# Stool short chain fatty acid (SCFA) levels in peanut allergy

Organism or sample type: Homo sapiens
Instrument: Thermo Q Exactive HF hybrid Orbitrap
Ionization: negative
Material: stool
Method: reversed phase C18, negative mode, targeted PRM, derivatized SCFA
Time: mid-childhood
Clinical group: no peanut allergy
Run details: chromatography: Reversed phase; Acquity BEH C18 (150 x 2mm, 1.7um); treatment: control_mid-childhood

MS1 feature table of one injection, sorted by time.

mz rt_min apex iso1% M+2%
264.0740 5.00 6.5e4 - -
197.0675 5.01 1.1e5 - -
215.0571 5.01 6.5e4 - -
188.0460 5.01 5.4e4 - -
263.0788 5.33 1.4e6 13 1
331.0664 5.33 8.5e4 - -
242.0683 5.34 5.1e4 - -
247.0837 5.34 9.5e4 - -
265.0944 5.52 5.7e4 - -
292.0554 5.62 5.2e4 - -
224.0674 5.62 1.2e6 10 -
180.0408 5.70 6.6e5 8 -
320.0501 5.73 5.1e4 - -
252.0626 5.75 6.9e5 11 -
257.0792 5.83 5.5e4 - -
197.1235 5.84 6.2e4 - -
214.8326 5.85 6.2e4 - -
207.8363 5.88 1.9e5 - -
205.8391 5.88 1.8e5 - -
260.0716 5.88 6.2e4 - -
209.8333 5.88 6.1e4 - -
215.8681 5.88 5.3e4 - -
162.8382 5.88 5.1e4 - -
197.0753 5.89 2.1e7 - -
233.0524 5.89 8.5e5 9 31
181.0803 5.89 2.9e5 11 -
180.9229 5.89 1.0e5 - -
265.0636 5.89 8.3e4 - -
225.7955 5.89 8.0e4 - -
205.9372 5.89 5.3e4 - -
196.0674 5.89 9.6e4 - -
198.0785 5.90 1.9e6 4 -
341.9984 5.90 7.1e4 - -
194.0566 5.90 1.1e7 9 1
230.0336 5.90 3.9e5 12 35
199.0794 5.90 1.6e5 - -
196.0692 5.90 1.6e5 - -
320.0656 5.90 6.7e4 - -
236.9294 5.90 5.5e4 - -
195.0540 5.91 1.1e5 - -
330.0945 5.92 3.0e5 14 -
206.0566 5.92 1.7e5 - -
284.0889 5.92 1.4e5 - -
197.0255 5.93 1.4e5 - -
193.0490 5.93 7.6e4 - -
187.0065 5.93 9.5e4 - -
194.0081 5.93 9.3e4 - -
197.1259 5.93 7.0e4 - -
165.0549 5.99 5.4e4 - -
341.0893 6.11 5.1e4 - -
248.9605 6.19 1.1e5 - -
284.0890 6.20 1.8e5 11 -
233.9535 6.26 5.0e4 - -
353.1471 6.28 5.1e4 - -
159.9785 6.29 6.4e4 - -
257.0681 6.46 8.5e4 - -
157.0511 6.63 3.2e5 - -
229.0730 6.65 5.0e4 - -
238.0832 6.76 6.9e4 - -
234.0519 6.85 2.7e5 11 -
212.0574 6.87 5.5e4 - -
187.0969 6.91 1.1e5 - -
162.0664 6.94 2.8e5 9 -
213.0891 6.94 8.1e4 - -
212.0938 6.94 6.2e4 - -
310.9312 7.00 7.0e4 - -
206.0568 7.02 6.5e4 - -
213.0470 7.02 1.3e5 - -
180.9228 7.03 9.6e4 - -
358.0268 7.05 6.8e4 - -
426.0144 7.05 6.6e4 - -
205.9372 7.05 6.4e4 - -
213.1036 7.05 2.9e7 10 1
249.0807 7.05 1.3e6 9 30
214.1009 7.05 2.9e5 16 -
203.9391 7.05 1.8e5 - -
276.0999 7.05 1.3e5 - -
281.0918 7.05 1.1e5 - -
427.2157 7.05 5.2e4 - -
259.1097 7.05 4.9e4 - -
197.1087 7.06 3.7e5 10 -
199.1244 7.06 6.8e4 - -
194.9732 7.06 3.8e5 - -
212.0977 7.07 7.1e5 - -
244.0493 7.08 1.9e5 14 -
192.0773 7.09 1.5e5 - -
239.0784 7.09 7.4e4 - -
204.0521 7.09 6.0e4 - -
264.1104 7.09 6.0e4 - -
292.1054 7.09 5.8e4 - -
188.0823 7.09 5.3e4 - -
208.0724 7.10 5.0e6 10 -
246.0464 7.10 5.5e4 - -
230.0682 7.43 1.5e5 - -
227.0683 7.43 8.4e4 - -
229.0729 7.43 7.8e4 - -
260.0791 7.43 7.8e4 - -
289.1057 7.43 7.2e4 - -
253.0943 7.43 7.0e4 - -
174.0301 7.43 5.2e4 - -
